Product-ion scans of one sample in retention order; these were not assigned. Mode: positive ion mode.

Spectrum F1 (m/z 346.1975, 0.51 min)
346.199	999
158.082	415
246.186	189
327.290	118
159.084	115
303.087	115
140.060	111
247.189	111
130.049	101
328.190	101
303.031	98
189.007	91
190.090	88
217.040	88
313.258	88
176.966	84
184.026	84
142.029	81
203.017	81
229.154	81
313.061	81
285.031	78
304.050	74
326.968	74
250.939	71
343.080	67
186.014	61

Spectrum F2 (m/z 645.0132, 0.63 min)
645.013	999
557.541	705
405.904	686
279.009	627
360.975	588
482.982	568
325.209	490
461.897	470
603.044	470
422.920	451
454.884	451
136.932	431
381.829	431
622.010	411
446.939	392
580.081	392
604.029	392
384.147	372
557.420	314
635.022	314

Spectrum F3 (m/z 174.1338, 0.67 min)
131.118	999
114.093	800
115.096	253
150.020	195
132.001	141
113.110	96
114.069	86
149.942	74
133.137	67
131.929	64
131.088	54
146.959	54

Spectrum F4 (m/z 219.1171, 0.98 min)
217.108	999
191.110	227
154.084	221
100.994	184
178.947	178
142.089	159
130.054	147
214.938	141
158.013	135
200.088	123
124.080	116
182.916	104

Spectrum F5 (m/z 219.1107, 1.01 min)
219.110	999
217.101	813
191.002	342
148.046	285
194.950	264
118.088	243
154.091	193
166.994	193
100.077	157
160.098	157
138.950	128

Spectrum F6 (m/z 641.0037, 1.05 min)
602.022	999
342.895	957
427.820	935
576.850	680
452.828	574
484.696	574
641.008	574
226.955	553
528.724	553
185.947	510
288.909	510
468.774	510
426.872	446
634.635	446
218.955	425
618.803	404
539.996	383
562.034	383
479.982	361
496.693	361
316.862	340
558.860	340

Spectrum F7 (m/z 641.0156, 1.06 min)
602.025	999
534.751	714
578.376	589
609.808	553
307.912	535
388.003	500
638.111	446
630.487	428
541.905	410
603.028	410
545.041	339
603.274	321
414.781	285

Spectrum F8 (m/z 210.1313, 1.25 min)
210.132	999
196.987	708
187.037	687
183.943	603
196.132	583
180.924	562
186.966	562
192.102	541
205.140	541
141.026	479
137.963	416
84.959	396
124.964	354

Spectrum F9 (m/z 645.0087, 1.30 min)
645.005	999
345.087	449
578.438	271
535.110	262
367.799	245
642.020	245
352.978	212
557.127	212
342.952	195
499.810	169
603.025	169
641.506	169
245.834	161
537.860	161
599.801	161
602.014	144

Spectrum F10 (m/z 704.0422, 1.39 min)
644.009	999
645.008	111
645.997	102
602.013	93
685.975	91
405.959	88
622.022	85
84.961	82
469.816	76
657.996	76
325.890	73
678.765	73
391.903	70
455.994	70
648.478	70
380.904	67
396.825	64
598.966	61
702.216	61
400.319	58
484.102	58
566.770	58
602.220	58
250.944	53
227.960	50
669.116	50
458.892	47

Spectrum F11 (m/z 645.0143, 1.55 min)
555.060	999
129.052	970
581.281	970
517.792	913
380.287	885
590.416	885
507.093	856
622.022	714
628.213	714
550.352	685
466.855	599
571.786	571
311.948	542
565.055	514
498.868	457

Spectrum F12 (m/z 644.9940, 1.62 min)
602.018	999
556.533	733
116.038	644
415.946	644
249.062	621
354.281	621
162.075	577
621.058	577
480.795	533
512.850	466
528.837	466
319.011	444
583.013	444
631.682	444
324.879	422
418.814	422
470.929	422
539.106	422
521.002	399
555.757	399
603.019	399
395.768	377
512.926	377
558.498	377

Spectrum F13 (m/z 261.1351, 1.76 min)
132.102	999
142.055	447
87.105	288
198.116	288
91.041	265
244.118	250
233.086	219
245.133	212
86.098	197
88.041	197
232.922	144
168.029	136

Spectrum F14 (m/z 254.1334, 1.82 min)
239.152	999
89.061	392
133.086	370
103.039	227
207.121	153
151.097	137
177.112	66
121.088	63
236.128	56
147.068	53
160.082	40
174.984	40
254.130	40
155.020	36
87.046	35
235.120	34
167.023	33
191.104	32
163.098	31
202.946	31

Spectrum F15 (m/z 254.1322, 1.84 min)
239.149	999
133.088	291
103.041	253
89.060	163
131.070	126
177.114	112
207.123	110
147.066	77
121.087	65
87.045	59
148.070	41
195.127	41

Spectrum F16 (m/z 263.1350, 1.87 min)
261.131	999
263.133	110
261.101	53
195.113	34

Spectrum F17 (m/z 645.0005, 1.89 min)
482.758	999
497.744	860
370.914	767
476.984	767
518.038	743
582.439	743
320.862	720
443.178	720
578.712	720
641.521	720
333.947	697
608.046	674
100.950	650
587.552	650
571.893	627
555.777	604
427.741	557
440.020	557
561.079	557
619.982	557
341.054	534
505.911	511
596.745	511
621.924	488
268.810	464
440.817	441
440.944	441
553.790	441
558.006	441
576.761	418
505.874	395
555.179	395

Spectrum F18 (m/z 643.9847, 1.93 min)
641.014	999
545.518	895
556.469	812
641.490	812
457.985	645
631.712	645
402.351	625
426.178	583
266.983	562
404.829	562
464.765	541
420.924	500
454.870	500
227.927	479
355.940	458
393.017	458
479.044	458
529.724	458
598.861	458
581.813	437
406.918	416
426.821	416
384.881	375
241.145	354
339.225	354
476.759	354
586.083	354
597.959	333
613.688	333
624.952	333

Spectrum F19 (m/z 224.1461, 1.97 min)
224.142	999
201.147	891
136.122	739
184.936	652
177.121	630
163.046	608
189.131	565
196.099	543
169.046	456
218.969	434
206.200	413
154.948	369

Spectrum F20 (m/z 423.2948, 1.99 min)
223.143	999
224.145	150
118.122	133
143.106	124
224.118	124
309.938	107
347.169	104
337.207	92
283.181	78
399.480	72
355.186	69
395.197	69
409.046	69
325.898	66
376.230	61
399.950	61
401.069	61
401.186	61
154.947	52
338.045	49

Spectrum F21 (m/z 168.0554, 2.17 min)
168.056	999
139.054	295
84.960	237
126.041	177
125.989	111
155.047	105
143.999	92
133.035	68
125.070	55
163.012	53
139.011	51
140.949	51
85.966	49
130.960	45
143.969	45
162.011	43
116.004	41
164.990	41
117.038	40
163.035	38
119.002	30

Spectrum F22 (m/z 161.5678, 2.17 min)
126.045	999
139.053	789
148.058	357
117.042	197
104.029	185
122.042	143
150.051	134
155.986	113
100.033	109
100.994	109
124.990	109
119.002	88
132.929	84
145.015	71

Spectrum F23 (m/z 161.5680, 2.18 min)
126.047	999
139.051	755
148.058	574
145.015	378
113.032	283
100.026	275
139.977	252
100.993	220
117.039	205

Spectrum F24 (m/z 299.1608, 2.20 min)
283.175	999
89.061	393
133.087	215
177.114	94
103.040	57
284.180	55
239.155	49
163.097	40
131.073	31
90.066	31

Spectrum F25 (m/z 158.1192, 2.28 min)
158.118	999
128.949	244
106.992	240
123.004	144
100.944	109
136.007	106
153.957	106
106.110	100
111.118	84
127.011	84
112.977	81
121.104	81
122.101	81
79.023	72
129.069	62
74.930	59
81.981	53

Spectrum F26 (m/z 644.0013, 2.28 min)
644.009	999
641.021	236
602.013	176
312.939	138
506.045	116
436.851	113
589.024	104
578.894	97
328.901	94
234.843	91
384.839	85
442.193	85
533.283	85
539.216	79
350.940	75
524.042	75
601.111	75
287.025	72
324.914	72
299.151	69
638.153	69
393.909	66
542.110	66
554.872	66
476.012	63
319.213	60
431.235	60
518.009	60
416.957	57
576.867	57
622.028	57
641.491	57
642.018	57
245.931	53
573.088	53
573.118	53

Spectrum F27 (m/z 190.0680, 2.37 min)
190.070	999
161.067	255
139.053	187
148.057	130
126.046	84
145.014	80
144.045	66
147.970	59
166.911	57
99.041	55
90.000	50
167.977	50
137.905	43
144.963	43
149.966	36

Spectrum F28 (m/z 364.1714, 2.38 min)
305.157	999
306.160	172
305.123	57

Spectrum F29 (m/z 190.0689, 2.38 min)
190.070	999
161.066	458
168.058	118
163.029	88
148.059	86
129.025	79
128.955	68
139.054	68
181.038	68
124.996	54
126.046	54
116.002	50
133.019	50
178.996	41
160.041	39

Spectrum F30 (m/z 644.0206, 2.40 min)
641.006	999
641.505	494
642.420	494
602.015	438
600.995	404
165.963	359
193.113	359
354.945	337
416.033	337
386.045	303
449.203	303
478.818	303
81.038	292
274.166	292
243.069	281
274.006	269
603.011	269
642.002	269
295.936	258
505.441	258
519.991	258
195.884	247
304.028	247
479.991	247
517.986	247
401.190	236
448.192	236
544.908	236
221.996	225
585.024	225
127.009	213
418.150	213
549.907	202
370.852	191
434.111	191
536.794	191

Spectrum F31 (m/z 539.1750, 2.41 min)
539.176	999
216.262	159
419.223	136
437.246	117
370.107	114
410.812	110
507.428	110
405.853	107
195.100	104
437.078	97
442.845	84
448.798	84
536.147	81
242.072	78
317.177	78
442.002	78
211.027	75
433.951	75
458.950	71
475.177	71
243.082	68
298.031	68
496.296	68
536.213	68
355.898	65
521.241	65
221.033	62
219.015	58
331.001	58
292.065	55
339.812	55
420.226	55
287.144	52
470.888	52
530.924	52

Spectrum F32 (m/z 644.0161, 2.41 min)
644.011	999
188.957	166
641.009	154
413.345	131
238.054	122
597.486	119
538.003	111
319.198	102
382.037	102
442.977	99
602.030	87
115.079	79
526.847	79
553.786	79
231.052	76
570.167	76
289.943	73
311.068	73
332.797	73
373.986	73
628.874	73
161.104	67
455.029	67
598.010	61
639.977	61
581.965	58
340.225	52
494.697	50
550.445	50
287.120	47

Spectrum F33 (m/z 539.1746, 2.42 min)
539.175	999
328.991	126
537.453	100
197.087	95
337.082	95
359.073	95
483.983	85
475.083	82
434.707	80
131.088	77
522.306	77
422.984	69
349.895	67
392.851	67
406.363	64
456.337	64
467.047	64
482.841	64
133.088	62
479.818	62
229.918	59
251.106	59
335.039	59
438.250	59
459.218	59
182.043	56
421.231	56
479.067	56
343.118	54
419.232	54
465.894	54
189.929	51
239.086	51
265.065	49
343.862	49
241.112	46

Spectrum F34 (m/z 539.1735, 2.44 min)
539.175	999
419.227	158
420.235	63
507.507	59
511.436	55
160.059	51
250.983	45
354.046	45
481.251	45
362.138	43
480.429	42
520.133	40
433.023	39
512.179	39
394.339	35
118.072	34
205.056	34
190.964	32
402.070	32
378.972	31
371.078	30
401.073	30
416.261	30
491.243	30
437.186	28
454.169	28
312.858	27
426.885	27
457.115	27
458.861	27
462.834	27
423.071	26
442.119	24
203.064	23
243.119	23
375.201	23

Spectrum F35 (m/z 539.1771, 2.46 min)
539.176	999
154.053	93
347.150	88
364.013	88
249.097	86
220.010	81
246.937	81
272.031	81
115.059	76
243.101	76
252.123	76
452.177	74
154.930	72
334.967	72
426.997	69
436.050	69
315.059	67
492.981	67
507.496	67
181.024	65
435.091	65
172.032	62
419.138	62
461.502	62
215.019	60
423.923	60
385.918	57
443.204	57
300.067	55
330.951	53
265.101	50
416.882	50
156.011	48
239.057	48
309.134	48
460.030	48

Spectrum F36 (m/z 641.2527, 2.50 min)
371.230	999
133.088	205
271.035	149
372.234	142
89.062	119
373.233	61
602.027	52
156.012	47
177.112	45
221.139	40
603.034	31

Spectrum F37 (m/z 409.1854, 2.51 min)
407.189	999
349.183	113
409.188	88

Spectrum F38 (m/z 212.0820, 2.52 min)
212.081	999
183.081	170
148.061	117
139.054	105
207.064	93
190.062	91
126.047	79
162.070	79
190.020	79
146.040	77
84.959	69
88.931	67
152.060	65
162.005	65
125.988	62
189.044	62
207.024	62
206.038	57
124.991	55
166.134	53
147.037	50
159.114	50
174.072	50
145.023	48
158.972	48
106.967	41

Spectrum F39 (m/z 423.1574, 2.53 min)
421.167	999
423.156	325
363.162	173
364.169	73
421.112	63
328.898	51
145.018	47
207.055	43
247.080	41
233.069	40
391.674	40
221.073	35

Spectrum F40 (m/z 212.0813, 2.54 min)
212.082	999
161.065	207
183.080	145
162.011	131
195.124	124
125.984	107
147.046	103
173.076	100
128.983	83
149.061	83
139.109	79
137.007	72
150.089	59
183.999	55

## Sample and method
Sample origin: Homo sapiens
Acquired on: maXis
Study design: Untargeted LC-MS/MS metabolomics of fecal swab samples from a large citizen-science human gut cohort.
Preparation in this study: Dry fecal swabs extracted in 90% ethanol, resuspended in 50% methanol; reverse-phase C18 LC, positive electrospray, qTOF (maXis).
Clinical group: unhealthy (not otherwise specified)
Extract: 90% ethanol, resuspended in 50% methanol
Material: feces
Data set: AmericanGut3K dataset
